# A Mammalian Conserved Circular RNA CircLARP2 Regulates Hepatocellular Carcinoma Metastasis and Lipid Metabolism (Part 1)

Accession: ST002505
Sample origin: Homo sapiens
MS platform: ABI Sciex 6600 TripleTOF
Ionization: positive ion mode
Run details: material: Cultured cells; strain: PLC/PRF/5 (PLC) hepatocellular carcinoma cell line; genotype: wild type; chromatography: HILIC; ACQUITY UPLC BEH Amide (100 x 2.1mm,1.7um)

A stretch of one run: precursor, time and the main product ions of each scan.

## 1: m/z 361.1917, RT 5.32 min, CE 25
Peak m/z,norm. int.
361.192,100
305.129,84
249.067,30
90.977,3
80.948,1

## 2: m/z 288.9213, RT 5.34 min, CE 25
Peak m/z,norm. int.
90.977,100
220.934,57
288.920,2

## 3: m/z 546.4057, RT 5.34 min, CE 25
Peak m/z,norm. int.
262.922,100
90.977,32
410.851,29
481.816,27
80.948,20
194.935,20
220.934,13
216.922,12
133.086,12
280.888,11
234.177,11
288.924,11
324.895,10
330.907,10
172.116,9
152.917,9

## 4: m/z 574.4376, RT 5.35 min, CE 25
Peak m/z,norm. int.
102.128,100
534.033,8
288.921,8
90.977,5
220.935,5
438.873,4
172.115,2
116.053,1
80.948,1
344.943,1
77.035,1
456.251,1

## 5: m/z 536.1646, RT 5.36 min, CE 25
Peak m/z,norm. int.
299.061,100
495.299,64
167.055,26
90.977,26
415.037,24
330.846,15
344.974,15
359.029,13
262.923,13
281.051,11
503.104,9
239.095,7
80.948,7
149.045,6
467.817,5
104.107,5
223.062,5
220.933,5
331.846,5
399.832,4
240.100,4
221.083,3

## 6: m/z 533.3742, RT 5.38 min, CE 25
Peak m/z,norm. int.
90.977,100
361.193,34
282.903,27
80.948,27
350.891,27
220.934,25
300.037,23
122.137,22

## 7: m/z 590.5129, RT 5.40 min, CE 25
Peak m/z,norm. int.
590.514,100
312.325,35
454.849,16
219.174,10
90.977,10
288.922,5
220.934,4
80.948,4
324.892,3
404.875,3
312.365,2
116.104,2
87.044,2
392.877,2
301.810,2
278.894,2
392.823,2
158.964,2

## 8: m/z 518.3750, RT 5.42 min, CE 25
Peak m/z,norm. int.
417.254,100
473.317,93
361.192,81
305.128,3
382.849,2
80.948,2
90.977,2
500.480,2
280.263,1
324.893,1
299.062,1

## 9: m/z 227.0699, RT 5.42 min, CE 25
Peak m/z,norm. int.
90.977,100
84.960,18
158.964,17
143.997,14
125.986,9
163.027,4
102.971,3
167.012,3
125.096,2
162.007,2
191.107,2
186.043,2
184.100,1
189.111,1

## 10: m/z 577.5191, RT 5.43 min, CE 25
Peak m/z,norm. int.
577.515,100
95.086,20
83.086,13
81.070,13
109.101,12
97.101,11
265.251,9
85.101,8
135.116,8
123.117,7
90.977,6
239.236,6
288.921,6
121.101,6
239.094,5
111.117,5
536.025,5
137.132,4
355.068,4
149.132,3
509.742,3
151.148,3

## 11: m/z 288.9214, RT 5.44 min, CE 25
Peak m/z,norm. int.
90.977,100
220.934,60
288.921,2

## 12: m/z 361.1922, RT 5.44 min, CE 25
Peak m/z,norm. int.
361.192,100
305.129,82
249.067,30
90.977,2

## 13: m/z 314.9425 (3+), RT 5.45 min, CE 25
Peak m/z,norm. int.
268.911,100
203.127,94
250.901,77
259.190,46
90.977,25
298.245,22
280.234,22
246.944,20
232.891,18
139.112,16
264.871,13
213.788,13
246.861,13
291.927,12
273.917,12
185.116,11
121.101,10
224.921,10
80.948,9
184.888,9
164.920,8
178.958,7

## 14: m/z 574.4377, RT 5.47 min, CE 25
Peak m/z,norm. int.
102.128,100
288.921,12
90.977,10
220.934,7
438.873,4
80.948,3
324.893,2
216.056,2
164.834,1

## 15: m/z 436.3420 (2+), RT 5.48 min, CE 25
Peak m/z,norm. int.
220.934,100
288.921,77
90.977,63
149.023,33
282.904,16
350.890,11
167.034,10
80.948,8
107.967,7
232.907,6
214.334,6
300.894,5
570.263,5
164.921,4
291.436,4
666.074,4
158.965,4
785.021,4
184.232,4
124.460,3
138.479,3

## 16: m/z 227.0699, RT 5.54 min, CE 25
Peak m/z,norm. int.
90.977,100
84.960,18
158.964,17
143.997,15
125.986,9
163.028,5
102.970,3
167.013,3
162.007,2
186.043,2
125.096,2
191.107,2
184.099,1
209.151,1
189.111,1
145.017,1
95.086,1
120.981,1

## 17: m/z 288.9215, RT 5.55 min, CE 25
Peak m/z,norm. int.
90.977,100
220.934,59
288.921,2
261.960,1

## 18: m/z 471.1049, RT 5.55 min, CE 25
Peak m/z,norm. int.
471.104,100
172.115,34
116.053,17
220.934,9
90.977,9
286.035,9
128.143,4
288.920,4
294.881,3
362.867,3
80.948,3
334.913,2
262.922,2
282.905,2
309.051,1
414.802,1
402.813,1
194.934,1
284.020,1
374.815,1
173.189,1
171.137,1

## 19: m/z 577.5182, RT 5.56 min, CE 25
Peak m/z,norm. int.
577.515,100
95.086,20
81.070,14
83.086,12
109.102,11
97.101,11
265.251,8
239.236,8
90.977,8
288.920,7
85.101,6
121.101,5
135.117,5
239.095,5
111.117,5
123.117,5
441.815,4
149.132,3
220.934,3
217.969,3
459.768,3
247.241,3

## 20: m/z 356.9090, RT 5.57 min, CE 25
Peak m/z,norm. int.
220.934,100
90.977,58
288.921,43
158.963,4
214.830,2
328.863,2
80.948,2
226.952,2
287.007,1
261.962,1

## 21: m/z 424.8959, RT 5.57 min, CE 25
Peak m/z,norm. int.
220.934,100
288.921,77
90.977,57
356.848,4
80.948,4
158.964,4
374.861,3
328.862,2
95.086,2
261.961,2
357.148,2
378.841,2
113.060,2
164.919,2
226.951,2
162.148,2
96.922,2
133.085,2
358.196,1
81.070,1
201.114,1
397.877,1

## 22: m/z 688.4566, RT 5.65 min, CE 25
Peak m/z,norm. int.
288.921,100
90.977,98
133.086,80
214.070,70
89.060,62
467.829,49
624.757,42
283.124,41
356.782,39
106.048,35

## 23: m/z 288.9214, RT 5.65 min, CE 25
Peak m/z,norm. int.
90.977,100
220.934,60
288.920,2
261.961,1

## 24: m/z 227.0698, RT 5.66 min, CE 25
Peak m/z,norm. int.
90.977,100
84.960,20
143.997,16
158.964,15
125.986,10
163.027,5
167.013,3
102.970,3
162.007,3
125.096,2
186.043,2
191.106,2
189.111,2
184.100,1
145.017,1
97.101,1
167.070,1
209.154,1

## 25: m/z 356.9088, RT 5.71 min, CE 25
Peak m/z,norm. int.
220.934,100
90.977,63
288.921,43
158.964,4
328.865,3
80.948,3
226.952,3
287.008,2
261.962,2
95.086,2
91.057,1
299.109,1

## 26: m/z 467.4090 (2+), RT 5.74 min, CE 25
Peak m/z,norm. int.
467.414,100
133.101,95
105.070,33
90.977,32
147.080,25
109.101,20
262.921,17
95.086,15
81.070,14
183.174,12
85.101,10
426.797,10
220.934,8
349.856,8
211.204,8
408.785,7
155.143,7
194.935,6
336.801,6
288.921,6
417.842,6
80.948,6

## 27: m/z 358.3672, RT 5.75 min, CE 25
Peak m/z,norm. int.
358.367,100
90.977,7
298.877,4
220.934,3
80.948,2
221.937,2
161.018,1
330.895,1
248.899,1
290.976,1
289.924,1
168.963,1
116.053,1
340.356,1
316.892,1
82.945,1
91.980,1
170.957,1
236.764,1
95.086,1

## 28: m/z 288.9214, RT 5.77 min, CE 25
Peak m/z,norm. int.
90.977,100
220.934,60
288.921,2
261.961,1

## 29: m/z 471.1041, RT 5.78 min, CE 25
Peak m/z,norm. int.
471.105,100
172.115,32
220.934,24
90.977,22
288.921,18
116.053,16
282.278,10
286.035,10
294.881,9
80.948,9
128.143,8
362.867,7
282.904,5
262.922,5
334.915,4
194.936,4
103.106,2
119.949,2

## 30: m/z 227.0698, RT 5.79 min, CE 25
Peak m/z,norm. int.
90.977,100
158.964,17
84.960,16
143.997,13
125.986,8
163.027,4
167.013,3
102.971,2
125.096,2
186.042,2
162.007,1
189.112,1
191.106,1
184.099,1
145.017,1
209.117,1

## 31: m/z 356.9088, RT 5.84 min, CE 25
Peak m/z,norm. int.
220.934,100
90.977,65
288.921,44
158.964,4
226.952,2
328.862,2
80.948,2
261.962,1
244.899,1
124.963,1
323.401,1
333.853,1

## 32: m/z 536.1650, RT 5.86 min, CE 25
Peak m/z,norm. int.
299.061,100
90.977,23
330.845,22
415.035,22
167.055,21
344.976,12
359.027,11
281.053,11
262.922,10
149.045,9
503.108,8
220.934,7
91.057,6
239.094,6
363.791,6
467.816,4
80.948,4
344.895,4
381.803,4
330.910,4
221.082,4
264.267,4

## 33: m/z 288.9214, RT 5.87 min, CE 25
Peak m/z,norm. int.
90.977,100
220.934,58
288.922,2
261.960,1

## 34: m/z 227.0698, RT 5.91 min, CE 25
Peak m/z,norm. int.
90.977,100
158.964,17
84.960,16
143.997,13
125.986,7
163.027,3
102.970,3
167.012,3
125.096,2
186.043,2
189.111,2
191.106,1
162.007,1
184.099,1
120.981,1
210.184,1
167.070,1
95.086,1
97.101,1
145.017,1

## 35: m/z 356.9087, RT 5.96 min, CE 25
Peak m/z,norm. int.
220.934,100
90.977,60
288.921,46
158.963,3
328.861,2
226.951,2
80.948,2
261.961,1
214.872,1
214.892,1
109.101,1
81.070,1

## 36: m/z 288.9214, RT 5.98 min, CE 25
Peak m/z,norm. int.
90.977,100
220.934,58
288.920,2
261.962,1

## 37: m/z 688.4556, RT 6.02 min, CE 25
Peak m/z,norm. int.
552.339,100
288.922,94
89.060,67
133.086,60
90.977,49
220.935,47
419.107,43
133.101,38
280.895,38

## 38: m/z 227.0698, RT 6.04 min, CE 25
Peak m/z,norm. int.
90.977,100
158.964,17
84.960,16
143.997,12
125.986,7
163.027,4
102.970,2
167.012,2
227.066,2
125.096,2
189.112,2
186.043,2
162.008,1
184.099,1
191.106,1
137.132,1
95.086,1
213.900,1
107.086,1

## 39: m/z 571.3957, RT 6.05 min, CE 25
Peak m/z,norm. int.
571.395,100
90.977,2
214.834,1
350.892,1
220.934,1
288.921,1
133.086,1
80.948,1
89.060,1
344.656,1
371.227,1
536.590,1
283.783,1
487.883,1
160.207,1
123.932,1

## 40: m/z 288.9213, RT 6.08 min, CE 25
Peak m/z,norm. int.
90.977,100
220.934,57
288.921,2

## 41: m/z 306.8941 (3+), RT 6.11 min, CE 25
Peak m/z,norm. int.
90.977,100
238.907,19
158.964,10
216.899,9
289.178,7
260.889,6
266.893,2
271.170,2
275.201,1
164.920,1
108.949,1
95.086,1
99.080,1
109.102,1
817.292,1
232.750,1
141.661,1
107.967,1

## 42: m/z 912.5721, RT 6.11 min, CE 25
Peak m/z,norm. int.
509.203,100
510.206,97
385.273,89
527.215,6
93.070,5
215.899,4
528.214,4
91.054,4
133.101,3
107.086,3
79.055,3
131.085,3
119.085,3
121.101,2
105.070,2
135.117,2
561.656,2
90.977,2
399.758,2
288.922,2
95.086,2
192.036,2

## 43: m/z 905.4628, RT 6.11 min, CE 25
Peak m/z,norm. int.
503.186,100
521.201,4
367.194,3
214.227,3
184.072,2
90.977,2
239.096,1
824.663,1
158.964,1
360.971,1
259.306,1

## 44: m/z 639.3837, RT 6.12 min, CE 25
Peak m/z,norm. int.
571.395,100
593.376,21
90.977,17
571.174,8
509.202,7
503.729,7
350.893,6
217.960,6
356.102,4
225.264,4

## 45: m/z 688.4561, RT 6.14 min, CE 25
Peak m/z,norm. int.
282.905,100
90.977,86
350.894,79
89.060,72
184.073,55
214.883,48
552.340,44
288.923,41
133.086,27

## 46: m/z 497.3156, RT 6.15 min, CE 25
Peak m/z,norm. int.
410.271,100
438.267,56
409.263,44
391.251,20
90.977,14
423.241,12
80.948,10
469.321,10
220.934,9
392.262,8
405.231,7
288.921,6
360.321,6
410.332,5
267.128,5
396.283,5
184.073,5
479.871,4
318.791,4
451.301,4
253.112,4
282.904,3

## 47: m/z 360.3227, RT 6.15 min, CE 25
Peak m/z,norm. int.
360.323,100

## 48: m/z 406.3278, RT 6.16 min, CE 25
Peak m/z,norm. int.
406.323,100
360.323,66
378.321,26
396.331,25
90.977,8
80.948,4
220.933,3
82.945,2
216.877,2
212.967,1
107.968,1
150.949,1

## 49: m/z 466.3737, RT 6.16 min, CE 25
Peak m/z,norm. int.
406.315,100
90.977,45
262.921,31
424.327,30
133.101,25
378.322,17
447.342,16
360.322,14
466.379,13
396.330,12
80.948,11
215.151,10
425.297,8
422.800,8
194.934,7
147.080,7
220.934,7
330.845,6
398.829,6
380.281,5
384.382,5
282.904,5

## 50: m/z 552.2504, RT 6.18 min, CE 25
Peak m/z,norm. int.
232.928,100
524.256,81
250.938,63
214.917,26
255.944,14
496.268,11
506.248,9
552.251,8
274.975,5
273.955,5
440.207,4
90.977,4
104.107,4
292.987,3
80.948,3
89.060,3
133.086,3
288.923,3
167.979,2
495.265,2
204.933,2
262.924,2

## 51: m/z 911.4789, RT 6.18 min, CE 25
Peak m/z,norm. int.
509.203,100
911.478,58
527.212,3
510.207,2

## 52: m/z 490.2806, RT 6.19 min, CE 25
Peak m/z,norm. int.
360.323,100
170.957,3
152.946,2
90.977,2
444.274,1

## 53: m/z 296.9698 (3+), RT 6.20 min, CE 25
Peak m/z,norm. int.
279.231,100
232.928,69
250.938,36
90.977,27
256.263,25
80.948,21
261.220,16
95.086,15
214.917,14
280.270,14
262.260,14
251.237,11
81.070,9
109.101,9
243.210,8
169.158,8
255.943,8
183.174,8
233.226,7
135.117,6
100.076,6
121.101,6

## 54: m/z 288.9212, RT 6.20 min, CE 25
Peak m/z,norm. int.
90.977,100
220.934,60
288.920,2

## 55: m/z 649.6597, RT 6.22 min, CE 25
Peak m/z,norm. int.
184.073,100
312.326,55
185.077,29
338.342,28
186.078,17
321.315,7
303.306,6
90.977,4
276.302,4
128.106,4

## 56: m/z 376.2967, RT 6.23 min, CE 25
Peak m/z,norm. int.
90.977,100
320.149,37
308.915,18
264.086,16
80.948,14
158.964,13
319.147,13
220.934,11
298.726,9
195.924,9
149.198,9

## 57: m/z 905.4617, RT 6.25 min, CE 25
Peak m/z,norm. int.
503.186,100
367.194,3
521.201,3
905.473,3
837.459,2
563.242,1

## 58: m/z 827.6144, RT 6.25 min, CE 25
Peak m/z,norm. int.
360.323,100
184.073,18
490.281,14
301.852,7
396.294,5
394.298,5
185.076,4
196.126,4
90.977,3
553.855,3
374.216,3
756.982,3
304.099,3
634.848,3
80.948,3

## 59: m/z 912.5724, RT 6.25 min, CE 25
Peak m/z,norm. int.
509.203,100
510.207,97
385.273,29
131.085,3
81.070,3
119.085,3
93.070,3
214.214,3
105.070,2
831.492,2
95.086,2
79.055,2
91.055,2
311.237,2
107.086,2
117.070,2
511.209,2
145.101,2
161.132,2
159.116,2
133.101,2
169.101,2

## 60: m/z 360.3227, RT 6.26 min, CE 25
Peak m/z,norm. int.
360.323,100
216.252,1

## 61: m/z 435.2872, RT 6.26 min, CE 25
Peak m/z,norm. int.
394.259,100
296.152,23
90.977,20
188.021,15
254.104,15
184.026,13
202.037,13
240.088,13
198.042,12
435.287,11
282.135,10
80.948,10
310.167,9
220.934,7
158.011,7
268.120,7
212.056,7
226.073,6
174.006,6
172.026,6
186.042,6
176.021,6

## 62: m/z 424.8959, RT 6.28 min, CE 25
Peak m/z,norm. int.
220.934,100
288.921,69
90.977,51
213.775,7
95.086,6
133.085,4
396.303,4
80.948,3
356.847,3
378.844,3
158.964,3
97.101,2
134.061,2
88.112,2
123.117,2
81.070,2
226.950,2
239.148,2
412.142,2
297.266,2

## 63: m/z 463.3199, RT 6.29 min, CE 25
Peak m/z,norm. int.
422.293,100
394.299,45
376.288,16
463.319,7
417.314,3
381.800,1
90.977,1
412.309,1
435.326,1
